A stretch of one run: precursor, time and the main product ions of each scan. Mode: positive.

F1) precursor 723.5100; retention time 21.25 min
strong (>30%): 184.017
medium (5-30%): 185.026 186.040 599.628 663.508 664.509 680.617 705.538 706.458
weak (<5%): 598.642 665.444

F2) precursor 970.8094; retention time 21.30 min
strong (>30%): 614.275 670.663
medium (5-30%): 314.126 369.183 370.189 482.506 558.213 615.280 670.340 671.341 671.667
weak (<5%): 669.656

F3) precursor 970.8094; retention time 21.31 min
strong (>30%): 670.125 670.728
medium (5-30%): 614.310 914.846
weak (<5%): 913.937

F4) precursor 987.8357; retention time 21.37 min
strong (>30%): 952.595 970.788
medium (5-30%): 702.843 902.614 929.670 930.566
weak (<5%): 687.638 903.536 951.793

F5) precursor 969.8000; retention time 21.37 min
strong (>30%): 614.275 669.657
medium (5-30%): 314.126 369.182 370.188 481.500 558.212 670.337
weak (<5%): 668.647

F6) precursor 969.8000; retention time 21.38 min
strong (>30%): 669.751
medium (5-30%): 614.134 668.949 913.675

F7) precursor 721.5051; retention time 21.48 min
strong (>30%): 184.073
medium (5-30%): 185.077

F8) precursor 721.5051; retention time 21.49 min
strong (>30%): 184.022
medium (5-30%): 185.031 602.564 661.445 663.628 685.579 703.511 704.630
weak (<5%): 636.343 663.016

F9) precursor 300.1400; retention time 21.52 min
strong (>30%): 182.053 281.990 283.334
medium (5-30%): 112.888 122.984 150.016 151.122 168.093 183.184 195.020 226.155 240.086 241.137 244.166 264.256 266.260 271.010
weak (<5%): 179.930

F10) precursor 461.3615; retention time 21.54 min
strong (>30%): 85.106 99.061 141.087 155.126 289.152 303.068 307.138 321.178
medium (5-30%): 83.089 113.090 149.024 443.321

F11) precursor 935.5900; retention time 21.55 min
strong (>30%): 613.269 635.443
medium (5-30%): 181.026 313.120 369.182 447.287 557.207 669.331
weak (<5%): 636.450

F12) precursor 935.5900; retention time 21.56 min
strong (>30%): 635.413
medium (5-30%): 613.227 669.300 879.462

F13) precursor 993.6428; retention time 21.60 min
strong (>30%): 934.684 935.575 975.725
medium (5-30%): 819.734 877.698 908.527 930.723 932.569 933.439 936.642 937.585 944.624 957.622 974.584 976.751
weak (<5%): 818.476 875.682 891.450 906.048 951.899 955.151

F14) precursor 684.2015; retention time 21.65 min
strong (>30%): 221.084 341.018 355.070 359.028 429.088
medium (5-30%): 147.066 149.045 207.032 223.064 225.043 239.095 266.999 281.051 285.010 299.062 400.985 475.003

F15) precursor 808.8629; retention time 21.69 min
strong (>30%): 450.280 540.554
medium (5-30%): 539.689 628.642 749.582 750.657 790.563 791.674
weak (<5%): 646.730 748.573

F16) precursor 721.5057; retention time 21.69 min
strong (>30%): 184.073
medium (5-30%): 169.216 185.076 243.857 276.312 289.281 307.917 496.546 551.328 586.316 667.482 670.609 680.171 681.367

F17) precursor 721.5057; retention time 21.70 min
strong (>30%): 184.098 636.400 661.367 663.462 685.538 702.442 703.586 704.549 713.018
medium (5-30%): 391.192 439.284 465.330 469.383 475.378 478.152 552.777 595.326 637.196 645.423 647.506 664.424 665.644 675.296 682.773 683.685 686.637 688.552 689.367

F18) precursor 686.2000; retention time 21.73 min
strong (>30%): 149.045 221.084 341.018 342.018 343.015 355.070 357.067 359.028 361.026 431.087
medium (5-30%): 147.066 207.032 222.085 223.080 225.043 227.041 239.095 266.999 281.051 283.048 285.009 356.071 360.030 400.984 402.981 429.089 430.090 668.437

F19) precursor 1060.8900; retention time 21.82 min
strong (>30%): 702.676 1002.799
medium (5-30%): 701.807 1002.154

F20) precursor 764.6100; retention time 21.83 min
strong (>30%): 184.027
medium (5-30%): 185.036 186.051

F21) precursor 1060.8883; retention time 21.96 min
strong (>30%): 702.688
medium (5-30%): 245.092 402.214
weak (<5%): 246.100 701.672

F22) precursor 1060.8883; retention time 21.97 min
strong (>30%): 702.627 1002.771
medium (5-30%): 701.664 1002.114

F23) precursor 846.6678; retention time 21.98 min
strong (>30%): 504.344 506.359
medium (5-30%): 146.981 184.073 275.975 445.273 816.355
weak (<5%): 274.935 278.141 627.537 761.453

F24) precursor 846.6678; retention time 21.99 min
strong (>30%): 504.285 506.442 788.585
medium (5-30%): 787.397 810.571 811.537 812.613 814.519 828.788
weak (<5%): 562.312

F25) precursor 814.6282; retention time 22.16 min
strong (>30%): 184.053
medium (5-30%): 185.034 796.612
weak (<5%): 186.047 797.675

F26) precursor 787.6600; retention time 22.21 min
strong (>30%): 183.998
medium (5-30%): 185.042 186.040 769.635

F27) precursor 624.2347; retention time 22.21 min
strong (>30%): 207.032 221.084 225.043 281.051
medium (5-30%): 147.066 149.045 239.095 295.103 299.062 355.070 369.122

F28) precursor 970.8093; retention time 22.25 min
strong (>30%): 614.276 670.663
medium (5-30%): 314.126 369.183 370.189 482.507 558.213 559.217 615.280 669.656 670.341 671.342 671.667
weak (<5%): 182.032

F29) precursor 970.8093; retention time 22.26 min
strong (>30%): 670.048 670.677
medium (5-30%): 614.293 913.977 914.783

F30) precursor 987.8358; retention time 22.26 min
strong (>30%): 614.278 670.344 670.663
medium (5-30%): 175.138 205.882 225.958 322.261 556.142 558.207 818.844 854.294 967.786

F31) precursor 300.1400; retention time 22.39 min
strong (>30%): 282.300 283.287
medium (5-30%): 106.094 128.105 164.993 168.173 193.023 216.964 228.025 240.265 241.212 244.268 245.117 265.096 272.214
weak (<5%): 116.110 124.110 213.193

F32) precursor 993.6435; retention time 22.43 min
strong (>30%): 613.268 635.443 669.331
medium (5-30%): 313.119 369.182 447.286 557.207 614.274 636.448 670.335 935.593
weak (<5%): 879.531

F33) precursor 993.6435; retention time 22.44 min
strong (>30%): 935.639
weak (<5%): 635.490

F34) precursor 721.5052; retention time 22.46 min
strong (>30%): 661.456 685.557 703.621
medium (5-30%): 184.010 419.913 451.248 465.374 478.845 483.346 493.477 511.374 589.445 595.446 605.351 636.340 653.356 657.529 658.425 660.775 663.479 664.185 665.426 675.166 677.343 683.181 690.864 702.431 704.621

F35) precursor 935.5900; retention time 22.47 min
strong (>30%): 613.269 635.443
medium (5-30%): 181.026 313.120 369.183 447.287 557.207 669.331
weak (<5%): 636.449

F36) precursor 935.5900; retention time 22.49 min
strong (>30%): 635.431
medium (5-30%): 613.260 669.302 879.487

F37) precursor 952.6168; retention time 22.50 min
strong (>30%): 935.582
medium (5-30%): 934.677
weak (<5%): 903.193

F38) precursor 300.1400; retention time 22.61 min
strong (>30%): 168.022 252.180 282.227 283.309
medium (5-30%): 164.026 199.095 213.107 225.220 240.115 241.100 250.191 257.130 270.282
weak (<5%): 217.123

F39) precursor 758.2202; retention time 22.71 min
strong (>30%): 149.045 221.085 281.051 299.062 341.018 355.070 415.037
medium (5-30%): 147.066 207.033 225.043 239.095 266.999 285.010 326.966 344.977 359.029 429.089 475.003
weak (<5%): 400.985

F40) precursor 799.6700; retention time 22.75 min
strong (>30%): 184.054
medium (5-30%): 781.607

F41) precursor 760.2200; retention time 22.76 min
strong (>30%): 147.066 149.045 184.073 221.084 281.051 282.051 283.048 299.062 341.017 342.017 343.015 417.034
medium (5-30%): 207.032 222.084 223.080 225.043 239.094 300.062 301.059 326.964 355.070 356.070 357.068 359.028 360.027 361.025 415.037 416.037

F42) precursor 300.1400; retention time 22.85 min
strong (>30%): 282.192 283.307
medium (5-30%): 124.116 194.096 240.867 256.265
weak (<5%): 240.038

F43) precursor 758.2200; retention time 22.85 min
strong (>30%): 149.045 221.084 281.051 299.062 341.017 355.070 415.037
medium (5-30%): 147.066 184.073 198.089 207.032 225.043 239.095 253.020 266.999 269.015 285.010 326.965 344.977 359.029 429.089 475.007
weak (<5%): 400.986

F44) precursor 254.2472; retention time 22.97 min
strong (>30%): 194.114 195.124 218.007 226.104 236.149 237.215
medium (5-30%): 83.099 100.105 137.147 154.127 162.088 180.128 181.175 196.196 197.004 198.156 208.159 212.071 212.971 219.101 224.198 227.241 231.227
weak (<5%): 81.095 169.153 182.173

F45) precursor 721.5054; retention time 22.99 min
strong (>30%): 661.640 663.271 685.535 703.165 704.041
medium (5-30%): 421.251 439.261 450.537 451.425 483.461 492.564 493.298 494.046 495.525 497.416 595.382 604.407 606.407 636.320 660.789 665.416 675.575 684.617 688.224 689.381 691.500 694.259 704.690

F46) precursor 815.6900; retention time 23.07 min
strong (>30%): 184.047
medium (5-30%): 185.061 186.069 797.716

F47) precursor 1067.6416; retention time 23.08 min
strong (>30%): 843.393 899.457 955.519
medium (5-30%): 787.330 1011.578

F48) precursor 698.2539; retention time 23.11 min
strong (>30%): 149.045 207.032 221.084 225.043 281.051 295.103
medium (5-30%): 147.066 239.095 299.062 355.070 369.122
weak (<5%): 209.011

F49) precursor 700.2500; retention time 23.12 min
strong (>30%): 149.045 207.032 221.084 223.081 225.043 281.051
medium (5-30%): 147.066 150.044 151.041 208.032 209.028 222.085 226.043 227.039 239.095 240.096 241.092 282.051 283.048 295.103 296.104 297.101 299.062 300.061 301.059 357.068 369.122 371.120

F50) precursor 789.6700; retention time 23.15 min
strong (>30%): 184.062
medium (5-30%): 185.059 186.028 733.342 771.695

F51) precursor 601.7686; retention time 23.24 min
strong (>30%): 282.279
medium (5-30%): 283.282 301.296

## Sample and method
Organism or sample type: Homo sapiens
MS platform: LTQ Velos ETD
Material: cerebrospinal fluid
Method: lipidomics LC-MS/MS positive mode
Clinical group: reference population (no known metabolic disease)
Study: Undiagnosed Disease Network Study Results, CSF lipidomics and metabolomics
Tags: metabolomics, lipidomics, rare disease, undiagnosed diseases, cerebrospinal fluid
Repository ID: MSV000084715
